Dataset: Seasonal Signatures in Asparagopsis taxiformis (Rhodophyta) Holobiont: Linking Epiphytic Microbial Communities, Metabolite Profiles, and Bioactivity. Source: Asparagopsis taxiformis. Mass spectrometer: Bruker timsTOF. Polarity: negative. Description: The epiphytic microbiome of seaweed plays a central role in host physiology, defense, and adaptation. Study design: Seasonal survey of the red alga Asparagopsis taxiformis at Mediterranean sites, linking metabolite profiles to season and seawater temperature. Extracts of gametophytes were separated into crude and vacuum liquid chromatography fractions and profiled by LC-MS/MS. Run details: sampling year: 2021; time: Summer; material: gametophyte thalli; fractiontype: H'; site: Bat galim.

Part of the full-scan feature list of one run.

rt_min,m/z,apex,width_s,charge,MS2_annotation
9.23,480.252,9.0e3,7,-,
9.23,635.151,6.1e3,47,1,
9.23,492.269,5.9e3,7,-,
9.23,216.833,5.5e3,75,-,
9.26,601.230,1.6e5,47,1,
9.26,126.922,8.8e4,45,1,
9.26,461.364,8.6e4,8,1,
9.26,615.246,7.9e4,41,1,
9.26,599.232,7.9e4,45,1,
9.26,553.226,6.5e4,41,1,
9.26,591.201,6.4e4,39,1,
9.26,613.248,4.3e4,41,1,
9.26,590.446,3.1e4,8,1,
9.26,589.203,2.7e4,39,1,
9.26,700.324,2.7e4,28,1,
9.26,607.426,2.7e4,9,1,
9.26,695.312,2.5e4,6,1,
9.26,649.432,2.2e4,8,1,
9.26,681.297,1.7e4,6,-,
9.26,635.417,1.5e4,8,1,
9.26,295.265,1.3e4,9,-,
9.29,763.466,1.1e5,6,1,
9.29,293.260,4.0e4,6,-,
9.29,499.364,9.9e3,8,-,
9.29,595.197,9.9e3,37,-,
9.32,813.482,7.3e4,9,1,
9.32,353.307,2.2e4,9,1,
9.32,415.307,1.6e4,9,-,
9.32,437.327,1.4e4,9,1,
9.32,401.291,7.4e3,9,-,
9.32,483.333,6.8e3,9,-,
9.32,616.426,6.3e3,8,-,
9.36,574.451,6.4e4,8,1,
9.36,602.446,2.8e4,9,1,
9.36,467.287,2.0e4,58,-,
9.36,606.441,1.7e4,9,-,
9.36,843.392,1.2e4,8,1,
9.36,399.324,6.5e3,8,-,
9.39,126.905,1.7e5,247,-,
9.39,789.482,4.6e4,8,1,
9.39,412.343,3.0e4,6,-,
9.39,453.271,2.4e4,52,1,
9.39,413.340,2.0e4,9,-,
9.39,307.265,1.9e4,9,1,
9.39,589.415,1.2e4,9,1,
9.42,577.414,5.1e4,9,1,
9.42,596.436,4.5e4,8,1,
9.42,751.466,2.2e4,8,-,
9.42,618.442,1.9e4,9,1,
9.42,172.911,1.1e4,9,-,
9.45,839.498,4.6e5,7,1,
9.48,269.249,8.9e5,7,1,
9.48,599.544,1.6e4,7,1,
9.48,621.442,1.2e4,7,1,
9.48,667.443,9.3e3,7,-,
9.48,653.428,7.7e3,9,-,
9.48,616.462,6.9e3,11,-,
9.48,468.289,6.6e3,61,-,
9.51,598.451,4.8e4,6,1,
9.51,815.498,2.0e4,9,1,
9.51,561.420,1.5e4,8,-,
9.51,620.458,6.0e3,8,-,
9.54,591.430,1.8e5,7,1,
9.54,369.338,2.6e4,7,-,
9.54,547.404,2.6e4,7,1,
9.54,305.249,1.3e4,7,1,
9.54,999.333,9.8e3,11,1,
9.54,691.456,5.9e3,9,1,
9.54,628.462,5.6e3,7,-,
9.58,242.176,1.6e4,11,-,
9.58,588.466,1.3e4,9,1,
9.61,765.482,2.3e6,7,1,
9.61,658.278,2.4e4,11,1,
9.61,672.293,9.5e3,11,-,
9.61,465.395,7.3e3,6,-,
9.61,603.431,6.3e3,11,1,
9.61,140.986,6.2e3,13,-,
9.64,549.397,1.6e4,11,1,
9.64,471.369,1.1e4,15,1,
9.64,485.385,1.0e4,22,1,
9.67,791.498,2.5e5,8,1,
9.67,841.513,2.0e5,8,1,
9.67,575.435,3.9e4,8,1,
9.67,157.123,1.0e4,15,-,
9.70,395.317,2.9e4,8,-,
9.70,600.467,2.0e4,8,1,
9.70,573.420,5.9e3,11,-,
9.70,409.333,5.8e3,6,-,
9.73,561.420,3.8e4,8,1,
9.73,529.463,1.4e4,73,1,
9.73,817.513,1.4e4,9,1,
9.73,425.363,6.2e3,8,-,
9.73,509.262,6.1e3,69,-,
9.73,721.502,5.6e3,11,-,
9.76,295.265,1.0e5,9,1,
9.76,605.446,3.3e4,9,1,
9.76,324.291,6.7e3,30,1,
9.79,779.498,2.8e4,8,1,
9.79,867.532,6.9e3,9,-,
9.83,459.327,1.6e4,13,1,
9.83,616.462,1.4e4,8,-,
9.83,505.332,6.9e3,13,1,
9.86,369.301,1.9e4,9,-,
9.86,807.494,8.6e3,9,1,
9.89,339.327,2.2e5,9,1,
9.89,575.435,1.6e5,8,1,
9.89,658.278,3.8e4,9,1,
9.89,672.293,1.4e4,9,1,
9.89,495.370,1.0e4,6,-,
9.92,686.309,2.4e5,15,1,
9.92,700.324,7.0e4,15,1,
9.92,321.292,3.7e4,6,-,
9.92,312.291,1.6e4,19,-,
9.92,516.289,1.2e4,15,1,
9.92,640.303,1.1e4,15,1,
9.92,676.279,6.1e3,11,1,
9.95,283.265,6.0e6,9,1,
9.95,613.560,9.6e4,9,1,
9.95,693.472,2.0e4,11,1,
9.95,757.656,1.5e4,7,1,
9.95,924.574,1.1e4,5,-,
9.95,609.474,6.9e3,11,1,
9.95,297.280,6.5e3,9,-,
10.01,793.514,6.8e5,7,1,SQDG 32:0; C41H78O12S [M-H]-
10.01,421.333,3.0e4,11,1,
10.01,383.317,7.5e3,11,-,
10.04,383.353,1.6e5,7,1,C24H47O3-
10.04,819.529,6.3e4,7,1,
10.04,769.502,3.1e4,8,1,
10.04,656.494,1.0e4,8,1,
10.04,630.478,6.5e3,7,-,
10.07,309.280,5.6e4,9,1,
10.07,561.456,1.5e4,9,1,
10.07,871.578,1.2e4,9,1,
10.10,589.451,4.2e4,9,1,
10.10,719.487,2.3e4,8,1,
10.10,813.536,7.3e3,8,1,
10.10,479.374,6.8e3,11,1,
10.14,593.404,1.6e4,8,-,
10.14,607.422,1.3e4,8,1,
10.14,478.355,8.1e3,8,-,
10.14,619.422,7.6e3,11,1,
10.14,633.438,5.6e3,6,-,
10.17,507.405,3.3e4,6,1,
10.17,493.390,1.6e4,6,-,
10.17,831.503,1.4e4,8,-,
10.17,853.531,1.1e4,9,1,
10.17,807.527,8.1e3,11,1,
10.17,833.503,7.3e3,9,-,
10.17,686.504,7.0e3,8,1,
10.17,867.546,6.1e3,15,1,
10.17,408.824,5.9e3,9,2,
10.20,813.479,2.7e4,8,1,
10.20,827.495,2.4e4,8,1,
10.20,451.293,1.4e4,117,-,
10.23,745.502,8.8e3,13,1,
10.23,405.286,6.6e3,47,1,
10.23,564.403,5.7e3,13,-,
10.26,575.471,2.1e4,11,1,
10.26,421.832,1.2e4,8,2,
10.29,515.414,5.9e4,8,1,
10.29,381.338,1.2e4,8,1,
10.29,707.487,7.6e3,9,1,
10.29,453.395,5.7e3,11,1,
10.32,375.294,1.0e5,77,1,
10.32,311.296,7.9e4,8,-,
10.32,670.509,3.9e4,8,1,
10.32,603.467,1.6e4,13,1,
10.32,457.369,7.1e3,9,1,
10.36,389.309,1.2e5,81,1,
10.36,476.339,8.0e3,8,-,
10.36,599.369,5.6e3,8,-,
10.39,459.327,1.0e4,17,1,
10.42,367.358,2.0e5,15,1,
10.42,821.545,4.6e4,6,1,
10.42,647.457,7.4e3,8,-,
10.42,377.295,6.8e3,66,-,
10.42,697.654,6.3e3,17,1,
10.45,607.422,8.0e4,8,1,
10.45,621.438,4.6e4,8,1,
10.45,140.986,3.8e4,8,-,
10.45,700.324,3.2e4,15,1,
10.45,443.353,2.1e4,8,-,
10.45,657.477,1.6e4,8,1,
10.45,847.560,1.5e4,8,1,
10.45,597.392,1.2e4,8,-,
10.45,444.350,9.3e3,13,-,
10.45,549.384,9.2e3,32,1,
10.45,536.372,5.9e3,8,-,
10.48,519.391,4.3e5,107,1,
10.48,815.495,1.8e5,9,1,
10.48,829.511,1.4e5,9,1,
10.48,686.309,1.1e5,13,1,
10.48,449.294,5.7e4,110,1,
10.48,779.495,2.6e4,8,1,
10.48,805.466,2.4e4,9,1,
10.48,769.490,1.4e4,9,1,
10.48,831.675,1.1e4,85,1,
10.48,684.524,6.6e3,8,1,
10.48,547.422,6.4e3,103,-,
